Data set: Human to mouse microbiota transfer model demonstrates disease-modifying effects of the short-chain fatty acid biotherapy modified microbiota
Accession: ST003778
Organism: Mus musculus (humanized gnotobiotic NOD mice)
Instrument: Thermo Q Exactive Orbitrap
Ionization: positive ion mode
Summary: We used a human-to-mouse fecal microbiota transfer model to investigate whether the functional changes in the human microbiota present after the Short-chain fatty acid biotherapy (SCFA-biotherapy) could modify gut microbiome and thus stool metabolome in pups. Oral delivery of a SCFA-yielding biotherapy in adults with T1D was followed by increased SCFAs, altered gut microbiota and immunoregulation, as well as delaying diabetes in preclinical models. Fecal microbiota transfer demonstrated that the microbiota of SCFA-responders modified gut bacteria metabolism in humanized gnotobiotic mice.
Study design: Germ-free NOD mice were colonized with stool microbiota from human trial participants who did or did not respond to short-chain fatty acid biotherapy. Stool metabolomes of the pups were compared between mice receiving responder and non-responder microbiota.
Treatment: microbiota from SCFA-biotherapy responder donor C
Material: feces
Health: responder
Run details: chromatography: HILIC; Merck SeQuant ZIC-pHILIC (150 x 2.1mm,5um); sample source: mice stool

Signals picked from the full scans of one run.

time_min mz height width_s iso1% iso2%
9.63 158.1179 9.0e6 15 - -
9.63 294.1814 7.4e6 16 15 -
9.64 206.1028 2.3e7 27 - -
9.66 141.0661 7.5e7 26 6 1
9.67 144.0658 7.4e6 19 - -
9.67 258.1337 7.2e6 17 - -
9.69 256.0819 2.5e7 19 13 -
9.70 239.1142 9.6e6 17 - -
9.72 200.1035 1.2e7 25 10 -
9.73 247.1082 6.0e6 17 - -
9.78 174.0766 1.1e7 55 15 -
9.79 271.1406 9.0e7 35 13 -
9.79 174.1129 1.0e7 17 - -
9.79 143.0818 6.5e6 17 - -
9.81 190.1079 1.5e7 45 8 -
9.83 154.0978 6.0e6 17 - -
9.84 260.0668 5.3e6 15 - -
9.90 158.0926 5.8e6 20 - -
9.92 120.0810 7.8e7 15 9 -
9.93 166.0866 3.0e8 14 10 -
9.93 176.1139 1.5e7 14 - -
9.93 369.1657 1.4e7 15 21 -
9.93 186.0878 1.4e7 20 9 -
9.95 233.1500 9.5e6 15 13 -
9.96 217.1188 9.0e6 25 - -
9.99 255.1343 3.6e7 18 15 -
9.99 237.1239 1.4e7 16 - -
10.02 200.0924 1.8e7 20 - -
10.02 112.0506 1.7e7 5 - -
10.04 406.1498 7.6e6 16 28 -
10.04 450.1611 6.9e6 18 - -
10.05 267.1343 3.8e7 13 12 3
10.07 226.0387 6.8e6 14 - -
10.11 259.1291 3.4e7 19 - -
10.14 281.1114 6.3e6 20 - -
10.17 137.0461 7.1e7 14 6 -
10.20 334.0924 6.8e6 17 - -
10.22 229.1019 6.6e6 15 - -
10.22 307.1322 5.5e6 14 30 -
10.23 226.1076 1.4e7 22 - -
10.25 112.0507 1.5e8 15 5 -
10.25 455.1891 2.4e7 12 24 7
10.25 250.0805 5.9e6 14 - -
10.26 228.0981 6.7e7 15 - -
10.26 198.0879 3.2e7 22 8 -
10.26 284.1362 9.7e6 15 - -
10.28 196.0976 6.8e6 21 - -
10.34 174.0224 3.7e7 14 - -
10.34 244.1182 1.1e7 22 - -
10.36 255.1456 7.5e6 15 - -
10.37 204.0796 1.4e7 9 - -
10.39 287.1237 1.0e7 22 - -
10.40 144.1022 1.6e7 15 9 -
10.42 299.1237 8.2e6 25 14 -
10.45 140.0709 4.7e7 15 7 -
10.45 160.0741 2.8e7 11 14 -
10.45 319.1391 1.3e7 11 14 -
10.45 272.1128 1.3e7 54 11 -
10.46 204.0716 6.5e6 30 - -
10.46 86.0965 5.6e6 8 - -
10.51 315.1667 5.2e7 30 16 3
10.51 139.1193 1.9e7 15 - -
10.51 204.1071 7.1e6 18 - -
10.52 132.1021 1.3e8 16 8 -
10.52 366.1660 1.1e7 19 23 -
10.52 86.0965 8.2e6 5 - -
10.55 204.0870 1.0e9 28 9 1
10.55 186.0766 1.1e8 26 9 1
10.55 335.1815 5.8e7 14 16 2
10.55 342.1985 8.6e6 14 19 -
10.55 130.0500 7.4e6 28 - -
10.57 160.0972 5.7e6 100 - -
10.58 429.1484 2.6e7 21 19 -
10.58 342.1395 2.2e7 19 11 -
10.58 192.1387 8.9e6 55 - -
10.58 86.0964 7.8e6 5 - -
10.58 204.1030 6.1e6 24 - -
10.60 226.0690 1.7e8 29 10 1
10.60 254.1139 3.8e7 17 12 -
10.60 168.0659 1.6e7 19 - -
10.60 228.0506 8.0e6 16 15 -
10.63 234.0988 2.1e7 22 - -
10.63 194.0853 8.8e6 12 8 -
10.63 347.0951 6.4e6 19 13 -
10.64 141.0661 1.3e7 19 - -
10.64 210.0876 1.1e7 25 - -
10.67 213.0775 5.6e6 20 - -
10.69 262.1289 9.6e6 41 - -
10.69 343.1620 9.0e6 25 14 -
10.69 189.0874 5.8e6 24 - -
10.70 261.0952 9.3e6 46 - -
10.72 159.0767 8.1e6 23 - -
10.72 144.0658 7.6e6 16 - -
10.73 162.0764 7.2e6 20 - -
10.73 227.1395 6.3e6 39 - -
10.76 182.0817 6.0e7 14 9 -
10.76 217.0978 7.8e6 16 - -
10.80 190.0504 3.3e7 15 12 -
10.81 208.0609 6.2e8 16 11 1
10.81 162.0553 1.2e8 16 10 -
10.81 230.0428 9.2e7 15 11 1
10.81 437.0961 1.3e7 12 26 -
10.83 230.1138 1.8e7 74 - -
10.83 498.1236 5.6e6 12 - -
10.83 167.0820 5.5e6 12 - -
10.86 137.0461 1.1e8 15 5 -
10.86 269.0884 8.0e7 15 11 2
10.87 130.0865 3.7e7 17 7 -
10.87 274.1403 1.8e7 21 12 -
10.87 218.1027 1.1e7 43 12 -
10.87 290.1239 6.0e6 32 - -
10.87 453.2350 5.6e6 15 28 -
10.89 291.0704 2.3e7 15 12 -
10.89 339.1548 7.6e6 25 - -
10.90 152.0570 3.7e7 16 6 -
10.90 268.1045 2.8e7 16 - -
10.90 182.0929 1.3e7 16 11 -
10.95 307.1406 2.7e7 17 13 -
10.98 301.1513 2.3e7 18 13 -
10.98 288.1077 1.0e7 36 18 -
10.99 198.0768 1.1e7 61 - -
11.01 216.0871 6.6e6 33 - -
11.02 139.1194 1.2e7 16 - -
11.04 132.1022 5.8e7 16 - -
11.04 258.1089 6.8e6 37 - -
11.10 161.0925 2.9e7 16 6 -
11.10 278.0889 5.6e6 16 14 -
11.13 173.0926 1.2e7 16 9 -
11.13 303.1551 1.1e7 17 12 -
11.14 118.0865 1.3e8 22 6 -
11.16 139.0505 1.0e7 19 7 -
11.16 184.0720 1.0e7 27 - -
11.17 204.0331 7.8e6 17 9 -
11.19 289.1398 1.3e8 18 13 2
11.21 311.1218 5.4e7 19 14 2
11.24 374.1566 6.0e6 48 - -
11.24 494.1790 5.5e6 11 - -
11.25 144.1023 6.0e6 16 - -
11.27 184.0644 2.0e8 15 5 5
11.27 206.0463 1.6e7 14 6 5
11.27 144.6181 9.3e6 14 - -
11.27 128.0709 8.6e6 30 - -
11.28 154.0502 2.3e7 16 9 -
11.28 160.0609 1.3e7 21 6 -
11.28 219.1345 9.7e6 14 14 -
11.34 150.0587 9.4e7 15 6 -
11.34 260.1131 8.9e6 23 - -
11.34 156.0725 6.2e6 14 - -
11.36 133.0321 1.8e7 14 5 5
11.37 170.0817 2.2e7 17 10 -
11.43 157.0612 7.9e7 16 7 1
11.43 174.1130 3.8e7 16 9 -
11.45 307.1657 1.3e7 16 17 -
11.45 302.1356 1.2e7 35 - -
11.46 327.1673 1.6e7 38 17 -
11.46 283.1289 6.3e6 19 16 -
11.53 174.0767 5.9e6 17 - -
11.54 111.0443 5.9e6 21 - -
11.56 188.0923 2.5e7 32 10 -
11.56 187.1084 2.0e7 24 10 -
11.56 188.0713 7.6e6 17 - -
11.57 186.1131 9.9e6 17 12 20
11.57 259.1853 6.5e6 15 - -
11.59 290.1238 9.6e6 19 - -
11.59 261.1449 8.0e6 22 - -
11.60 218.1288 8.6e6 17 - -
11.62 258.1817 5.0e7 15 - -
11.62 205.0980 1.6e7 17 - -
11.62 345.1777 1.2e7 19 17 6
11.62 295.1656 1.2e7 17 17 -
11.63 222.0978 1.1e7 19 6 -
11.66 189.1239 1.8e8 15 9 1
11.66 204.0873 1.9e7 19 - -
11.66 204.1348 1.6e7 17 - -
11.66 229.0689 6.0e6 21 - -
11.66 186.0767 5.6e6 21 - -
11.68 162.1129 3.3e7 15 9 -
11.68 244.0796 1.4e7 17 10 -
11.68 130.0502 1.1e7 15 - -
11.74 200.1038 1.5e7 27 8 -
11.80 127.0505 7.6e6 19 - -
11.80 259.1406 7.5e6 17 - -
11.82 276.1560 1.9e7 19 13 -
11.82 264.1087 5.8e6 29 - -
11.83 184.0720 5.8e6 25 - -
11.85 266.0754 8.4e6 17 11 -
11.85 260.1247 7.0e6 38 - -
11.85 275.1239 5.9e6 79 - -
11.85 331.1622 5.6e6 25 15 -
11.85 133.1167 5.5e6 68 - -
11.86 244.0932 2.1e7 16 12 -
11.89 112.0507 1.0e7 16 6 -
11.95 281.1501 3.1e7 16 16 2
11.95 198.0879 6.8e6 18 - -
11.97 274.0925 4.1e7 47 12 2
11.97 314.0850 2.0e7 47 13 -
11.98 132.1134 9.5e7 72 - -
12.05 173.0426 8.8e6 21 - -
12.06 211.0719 7.2e6 19 - -
12.08 242.1029 1.4e7 19 - -
